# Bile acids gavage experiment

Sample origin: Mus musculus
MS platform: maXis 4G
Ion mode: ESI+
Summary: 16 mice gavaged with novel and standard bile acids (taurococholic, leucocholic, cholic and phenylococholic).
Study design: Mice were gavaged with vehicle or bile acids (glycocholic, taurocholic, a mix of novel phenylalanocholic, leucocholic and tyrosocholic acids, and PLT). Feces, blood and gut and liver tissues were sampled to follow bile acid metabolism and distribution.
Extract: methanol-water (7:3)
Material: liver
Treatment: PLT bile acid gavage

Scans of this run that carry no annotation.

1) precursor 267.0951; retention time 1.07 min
vs [> 60 %]: 137.0481
s [25–60 %]: 92.0563 120.0470
m [5–25 %]: 84.9649 94.0433 109.0659 116.9395 132.0001 134.9427 135.0709 138.0470 208.9395 210.8891 229.9293 245.0234 246.9104 253.9588 264.9126

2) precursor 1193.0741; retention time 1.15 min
vs [> 60 %]: 943.9973
s [25–60 %]: 945.0056
m [5–25 %]: 272.0715 898.2729 966.1483 982.3135 1098.9706
w [≤ 5 %]: 307.0805 823.3802 912.9779 955.2242 965.3948

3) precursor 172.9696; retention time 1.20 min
vs [> 60 %]: 84.9647 138.9616 156.9620
s [25–60 %]: 83.9494 97.0016 112.9706 115.0399 122.0228 128.9874 140.9692 152.9521

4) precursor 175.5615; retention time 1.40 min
vs [> 60 %]: 138.9530
s [25–60 %]: 78.9860 84.9661 98.9829 116.9342 120.9505 125.0015 125.0214 128.0724 134.9820 135.9783 136.0607 139.9624 156.9714 157.9685 158.9602 158.9728 170.9589

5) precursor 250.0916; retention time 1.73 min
vs [> 60 %]: 234.9509
s [25–60 %]: 198.9271
m [5–25 %]: 93.0778 111.0941 136.0685 137.0447 146.9180 146.9743 165.0407 191.0238 198.9602 203.9401 208.9311 216.9412 221.9496

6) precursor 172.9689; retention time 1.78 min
vs [> 60 %]: 84.9665 138.9542 156.9642
s [25–60 %]: 96.0832 97.9645 115.9736 152.9570 163.9668 166.9625 170.9617

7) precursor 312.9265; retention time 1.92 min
vs [> 60 %]: 312.9269
s [25–60 %]: 276.9099 294.9145
m [5–25 %]: 104.9883 158.0107 162.9211 178.9281 192.9152 192.9855 214.9576 230.9352 246.8678 258.8971 263.8957 266.9153 274.8925 278.9099 294.8469

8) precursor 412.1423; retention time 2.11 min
vs [> 60 %]: 136.0651
m [5–25 %]: 137.0692 184.9669 226.8878 262.8351 287.3079 310.9184 315.8473 316.8510 327.3320 368.8789 370.8729 371.8745
w [≤ 5 %]: 122.0163 166.0883 293.0001 388.8895 389.9072

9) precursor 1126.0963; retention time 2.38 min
vs [> 60 %]: 188.0719 205.0961
m [5–25 %]: 189.0717 203.0596 206.0998 249.0658 858.2919 875.4385 922.0117 947.8842 1069.9592
w [≤ 5 %]: 171.0569 656.2599 907.1590 994.1070

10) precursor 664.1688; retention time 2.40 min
vs [> 60 %]: 437.1546 566.1963
s [25–60 %]: 293.0997
m [5–25 %]: 177.0388 231.0419 254.0660 259.1033 261.1247 294.0973 438.1551 439.1494 491.1763 535.1263 548.1793 567.1964 568.1838 622.0311 664.1673

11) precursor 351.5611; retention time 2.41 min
vs [> 60 %]: 181.0610
s [25–60 %]: 130.0528 211.0726 257.0779 283.0949 301.1060 331.0457 349.0562
m [5–25 %]: 136.0654 185.0901 209.0242 239.0651 257.0111 271.0595 280.9882 284.0222 287.0411 293.1010

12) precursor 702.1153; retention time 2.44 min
vs [> 60 %]: 702.1155
s [25–60 %]: 447.0271
m [5–25 %]: 344.0140 349.0520 362.0285 429.0104 430.0337 545.6697 573.0735 575.0704 604.1360 606.1485 614.6908 643.9973 684.0974
w [≤ 5 %]: 204.0892 327.0022 421.0598

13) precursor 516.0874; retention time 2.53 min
vs [> 60 %]: 136.0635
m [5–25 %]: 110.0750 137.0640 183.0332 194.0881 206.0729 235.0217 250.0874 313.1347 344.0077 362.0453 394.9508 397.0497 408.1489 428.2173 442.9767 502.0870
w [≤ 5 %]: 251.0959

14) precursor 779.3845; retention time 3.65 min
vs [> 60 %]: 779.3912
m [5–25 %]: 129.1039 138.0514 153.0669 204.0917 341.2350 388.1750 619.3515 647.3220 665.3443 693.9973 762.3467 762.3771 763.3633
w [≤ 5 %]: 130.0514 304.1317 571.5870 603.2485

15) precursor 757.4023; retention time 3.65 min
vs [> 60 %]: 284.1600 383.2282
s [25–60 %]: 496.3042
m [5–25 %]: 110.0812 133.0578 135.0085 183.1461 185.0911 185.1647 213.1609 256.1653 262.1058 285.1652 342.2046 375.1890 376.1783 384.2275 497.3266

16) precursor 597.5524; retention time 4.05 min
vs [> 60 %]: 221.1274
s [25–60 %]: 129.1054 226.1530 331.1622
m [5–25 %]: 102.0574 120.0831 130.1099 187.1106 195.1103 199.1100 222.1324 226.1161 231.1099 244.1309 249.1205 276.1684 277.1171 574.2956

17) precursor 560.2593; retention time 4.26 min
vs [> 60 %]: 560.2626
w [≤ 5 %]: 84.0409 98.9923 102.0596 109.1039 132.0849 134.0687 145.0544 146.0583 249.1772 294.1510 311.1892 333.1312 354.1831 506.2257 524.2528 540.2183 558.2465

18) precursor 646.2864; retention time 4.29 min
vs [> 60 %]: 554.2399
s [25–60 %]: 333.0577
m [5–25 %]: 86.0967 120.0855 129.1048 201.1280 221.1248 245.1246 333.1757 334.0655 341.1591 515.3608 534.0566 536.2369 555.2477 556.2385 572.2519 644.0113

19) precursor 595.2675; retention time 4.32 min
vs [> 60 %]: 554.2411
s [25–60 %]: 555.2460
m [5–25 %]: 536.2299 556.2396 572.2515 573.2545
w [≤ 5 %]: 518.2143 537.2544 557.2463

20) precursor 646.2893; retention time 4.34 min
vs [> 60 %]: 554.2436
m [5–25 %]: 116.0734 130.0501 531.5880 552.2333 555.2437 556.2662 572.2536 573.2520 576.5658 641.0068 643.9982
w [≤ 5 %]: 164.0756 173.1345 238.9696 550.1730 558.2830 620.4398

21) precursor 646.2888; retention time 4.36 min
vs [> 60 %]: 554.2457
s [25–60 %]: 572.2504
m [5–25 %]: 132.1049 155.0841 186.0939 300.2125 333.0567 423.0152 536.2383 555.2514 556.2440 571.2448 644.0060
w [≤ 5 %]: 111.0932 161.1328 218.1386 227.0978 554.7111

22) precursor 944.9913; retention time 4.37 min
vs [> 60 %]: 560.2644 944.9886
s [25–60 %]: 373.2692 538.2770 547.2435 733.3724 733.5856 864.4421 883.2296 894.3710
m [5–25 %]: 183.1518 229.1030 275.1801 440.2140 480.2793 551.8306 817.0237 831.8478

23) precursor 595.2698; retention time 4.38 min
vs [> 60 %]: 554.2434
s [25–60 %]: 555.2461 572.2524
m [5–25 %]: 536.2411 552.2328 556.2418 573.2584

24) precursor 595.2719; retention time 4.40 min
vs [> 60 %]: 554.2413
s [25–60 %]: 555.2477 572.2477
m [5–25 %]: 129.1064 536.2324 552.2192 556.2429 573.2515
w [≤ 5 %]: 202.9558 213.1200 215.1400 458.0033 460.9222 511.7170 524.8707 537.2409 553.2309 554.1859

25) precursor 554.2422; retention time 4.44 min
vs [> 60 %]: 554.2429
s [25–60 %]: 536.2313 552.2315
m [5–25 %]: 158.1421 494.2496 518.2132 537.2517 538.2325
w [≤ 5 %]: 84.0850 95.0165 199.0811 217.1410 268.1419 272.1185 342.2468 433.8228 504.1895 529.2716

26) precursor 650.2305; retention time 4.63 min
vs [> 60 %]: 554.2455
m [5–25 %]: 129.1048 555.2494 556.2515 572.2448
w [≤ 5 %]: 157.1001 171.1162 187.1370 203.0711 573.2485

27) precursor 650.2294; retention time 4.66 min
vs [> 60 %]: 554.2452
s [25–60 %]: 555.2491
m [5–25 %]: 556.2444 572.2542

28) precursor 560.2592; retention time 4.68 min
vs [> 60 %]: 560.2612
m [5–25 %]: 554.2462 555.2479
w [≤ 5 %]: 337.2462 338.2504 373.7971 398.2330 414.2736 462.2631 506.2261 516.1777 524.2424 534.1876 536.2318 537.2221 556.2308 558.2363 558.3355

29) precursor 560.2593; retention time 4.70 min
vs [> 60 %]: 560.2586
m [5–25 %]: 524.2419 554.2404
w [≤ 5 %]: 199.1452 317.2270 337.2419 338.2525 398.2315 500.2137 504.2180 506.2272 516.1821 536.1849 555.2542 556.2512 557.2550 558.2314 558.3357

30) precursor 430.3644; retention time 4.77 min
vs [> 60 %]: 430.3647
m [5–25 %]: 147.1177 208.2070 260.2038 289.8917 412.3523 413.3638
w [≤ 5 %]: 105.0731 136.0640 141.0695 210.2119 229.1562 252.2298 277.8439 328.2496 384.3341 387.8934

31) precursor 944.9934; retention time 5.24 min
vs [> 60 %]: 944.9903
s [25–60 %]: 86.1027 120.0837
m [5–25 %]: 127.0427 147.0806 201.0911 207.1150 217.1155 244.0926 368.2218 446.1843 473.2474 486.2006 487.2763 507.2782 544.2654 545.2481 581.1562

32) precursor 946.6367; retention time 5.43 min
vs [> 60 %]: 943.9951
m [5–25 %]: 84.0538 86.0899 86.1048 120.0851 136.0739 174.0593 207.1142 230.0848 235.1083 357.2280 421.1699 470.3979 583.2107 600.3345 611.2890 794.3330 944.9928

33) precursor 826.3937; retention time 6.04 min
vs [> 60 %]: 580.2999
s [25–60 %]: 361.2707
m [5–25 %]: 104.1187 136.0826 152.0767 183.1163 220.0437 237.1049 277.0560 362.2384 437.1848 438.1920 562.2890 581.3003 610.3131 628.3187 790.3967 826.3835

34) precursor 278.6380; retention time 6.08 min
vs [> 60 %]: 184.0744
s [25–60 %]: 104.1114 216.9785 228.9771
m [5–25 %]: 86.1012 97.9697 112.9917 125.0054 149.0103 167.0235 169.9343 172.9556 180.9598 190.9636 198.9653 210.9194 238.9081 240.0958

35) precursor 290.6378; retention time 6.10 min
vs [> 60 %]: 184.0736
s [25–60 %]: 104.1098 216.9785
m [5–25 %]: 86.1016 91.0578 112.9957 125.0017 131.0064 149.0156 154.9470 172.9552 181.0285 190.9641 198.9702 210.9668 228.9772 240.0973 246.9867

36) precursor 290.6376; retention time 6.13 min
vs [> 60 %]: 184.0731
s [25–60 %]: 104.1111 216.9798
m [5–25 %]: 86.1010 93.0726 112.9932 125.0029 131.0047 149.0142 162.9478 167.0245 172.9539 180.9626 181.0260 190.9658 192.9543 198.9671 228.9781

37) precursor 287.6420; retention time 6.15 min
vs [> 60 %]: 184.0754
s [25–60 %]: 104.1109
m [5–25 %]: 112.9940 125.0039 131.0020 136.9346 149.0150 165.0262 167.0252 169.0481 180.9577 181.0267 190.9649 198.9703 216.9770 228.9798 258.0331 263.9074

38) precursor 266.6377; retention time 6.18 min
vs [> 60 %]: 184.0746
s [25–60 %]: 104.1115 149.0146 190.9657 216.9791
m [5–25 %]: 86.1010 112.9952 125.0023 131.0008 136.9336 162.9468 167.0247 172.9501 180.9577 198.9683 228.9798 236.9881 244.0249

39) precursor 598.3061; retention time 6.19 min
vs [> 60 %]: 184.0751 494.3251 497.1957
s [25–60 %]: 104.1102 479.1837 495.3276
m [5–25 %]: 86.1019 131.0923 232.0463 240.0967 337.2737 476.3114 498.1989 516.2997 540.2386 582.2518 583.2547 594.2491

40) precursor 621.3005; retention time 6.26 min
vs [> 60 %]: 361.2704
s [25–60 %]: 133.1048 184.0722 203.1810 415.9734 540.0014
m [5–25 %]: 105.0726 119.0907 121.1033 129.0611 175.1531 189.1639 283.0192 287.2345 362.2705 393.9749 475.9837 477.9902

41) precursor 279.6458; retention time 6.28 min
vs [> 60 %]: 184.0745
s [25–60 %]: 125.0030 240.0986
m [5–25 %]: 86.1023 98.9872 104.1112 112.9958 131.0062 136.9346 162.9499 181.0270 185.0751 190.9631 198.9688 216.9788 228.9814
w [≤ 5 %]: 166.0669 172.9529

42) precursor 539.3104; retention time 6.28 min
vs [> 60 %]: 146.9838 483.2454
s [25–60 %]: 337.2725
m [5–25 %]: 104.1108 184.0747 240.0994 338.2766 359.2537 484.2487 503.1857 539.3129
w [≤ 5 %]: 86.1023 521.1981

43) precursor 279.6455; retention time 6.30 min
vs [> 60 %]: 184.0746
s [25–60 %]: 125.0032 216.9778 240.0999
m [5–25 %]: 86.1038 98.9892 104.1104 149.0158 154.9445 162.9498 172.9561 180.9590 181.0288 190.9644 198.9689 228.9789
w [≤ 5 %]: 112.9959 185.0748

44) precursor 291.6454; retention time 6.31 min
vs [> 60 %]: 184.0749
s [25–60 %]: 216.9799 240.0981
m [5–25 %]: 86.1017 91.0583 104.1117 112.9960 125.0029 131.0050 162.9472 172.9552 180.9571 181.0273 190.9634 198.9683 211.0618 228.9790 258.0414

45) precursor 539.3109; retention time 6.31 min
vs [> 60 %]: 146.9836 184.0741 483.2472
s [25–60 %]: 337.2734
m [5–25 %]: 104.1116 240.1039 359.2567 484.2519
w [≤ 5 %]: 86.1003 164.9948 497.1861

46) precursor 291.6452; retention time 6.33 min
vs [> 60 %]: 184.0737
s [25–60 %]: 125.0032 216.9781 240.0982
m [5–25 %]: 86.1024 104.1114 112.9946 131.0049 136.9344 162.9487 180.9603 181.0276 185.0784 190.9647 198.9695 210.9699 228.9787 229.0751

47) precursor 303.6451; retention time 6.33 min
vs [> 60 %]: 184.0747
s [25–60 %]: 125.0033 216.9786 240.0990
m [5–25 %]: 86.1017 104.1114 105.0719 112.9955 131.0042 162.9483 172.9535 180.9576 181.0275 185.0783 190.9630 198.9704 215.0614 228.9809

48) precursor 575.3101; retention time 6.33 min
vs [> 60 %]: 184.0739
s [25–60 %]: 104.1103 240.1002
m [5–25 %]: 86.1006 125.0005 146.9821 181.0274 185.0797 361.2703 367.1973 385.2754 479.1969 497.1961 521.1874 531.2532 550.3242 566.3101 575.3089

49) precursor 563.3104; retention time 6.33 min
vs [> 60 %]: 507.2470
s [25–60 %]: 146.9840 184.0743
m [5–25 %]: 86.1007 104.1098 240.0994 361.2704 383.2527 473.1876 508.2511 563.3122
w [≤ 5 %]: 164.9947 337.2737 362.2795 474.2005 498.1870 503.1819 521.2008

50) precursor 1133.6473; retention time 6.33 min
vs [> 60 %]: 184.0737 566.3228 568.3377 590.3207
s [25–60 %]: 104.1128 544.3368 591.3196
m [5–25 %]: 86.1021 125.0056 185.0789 502.3016 507.2195 520.3293 531.2443 567.3209 569.3461 570.3465 1133.6429

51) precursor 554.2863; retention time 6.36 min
vs [> 60 %]: 184.0748
s [25–60 %]: 104.1111 497.1919
m [5–25 %]: 240.0971 385.2651 479.1881 480.1909 483.2470 495.1453 498.1964 499.2003 502.3277 503.1805 504.1889 507.2475 520.3308 521.1929 521.3387

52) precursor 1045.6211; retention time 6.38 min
vs [> 60 %]: 520.3369
s [25–60 %]: 521.3398 544.3381
m [5–25 %]: 104.1112 184.0742 522.3429 542.3199 545.3403
w [≤ 5 %]: 543.3235 1041.6746

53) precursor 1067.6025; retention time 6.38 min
vs [> 60 %]: 520.3382 544.3373
s [25–60 %]: 521.3407 545.3416 568.3386 1064.6782
m [5–25 %]: 104.1107 184.0742 522.3433 542.3193 543.3253 546.3427 566.3197 569.3405 1063.6758 1065.6801

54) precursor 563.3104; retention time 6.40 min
vs [> 60 %]: 104.1111 507.2468
m [5–25 %]: 184.0744 508.2487 526.3275 563.3134
w [≤ 5 %]: 86.1017 146.9849 240.0967 361.2686 497.1922 502.3297 550.3305

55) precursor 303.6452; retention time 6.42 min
vs [> 60 %]: 184.0734
s [25–60 %]: 190.9646 216.9782
m [5–25 %]: 86.1005 104.1115 105.0752 125.0035 149.0134 167.0259 172.9536 185.0780 192.9559 198.9657 210.9675 228.9780 240.0986 246.9883 258.0412

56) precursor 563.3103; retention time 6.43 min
vs [> 60 %]: 104.1111 507.2457
m [5–25 %]: 184.0741 497.1944 508.2530 563.3140
w [≤ 5 %]: 86.1016 146.9848 240.1029 361.2730 502.3249 503.1818 544.3379 550.3302

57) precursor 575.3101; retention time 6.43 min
vs [> 60 %]: 104.1113
s [25–60 %]: 184.0752
m [5–25 %]: 240.0970 313.2670 497.1902 503.1833 507.2414 521.1926 526.3267 531.2391 544.3386 550.3328 568.3406 575.3085
w [≤ 5 %]: 361.2711 479.2046 566.3129 569.3394

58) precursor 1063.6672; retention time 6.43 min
vs [> 60 %]: 104.1102 520.3370 544.3343
s [25–60 %]: 184.0746 521.3402 542.3146
m [5–25 %]: 483.2421 543.3196 545.3378 566.3265 568.3464 590.3090 1061.6342 1061.6703 1063.6674
w [≤ 5 %]: 105.1121 140.0716 623.4103

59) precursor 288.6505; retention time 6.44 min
vs [> 60 %]: 184.0755
s [25–60 %]: 86.1027 104.1103 125.0023 190.9649 198.9702 216.9810 228.9801
m [5–25 %]: 93.0754 105.0742 131.0085 181.0273 188.9235 192.9621 214.9409 240.0975 256.0062 274.0168

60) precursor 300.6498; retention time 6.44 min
vs [> 60 %]: 184.0740
s [25–60 %]: 104.1112 216.9799
m [5–25 %]: 86.1025 112.9930 125.0030 166.9948 172.9542 180.9594 181.0217 185.0770 190.9680 210.9702 214.9370 240.0974 256.0036 270.9650 273.0034
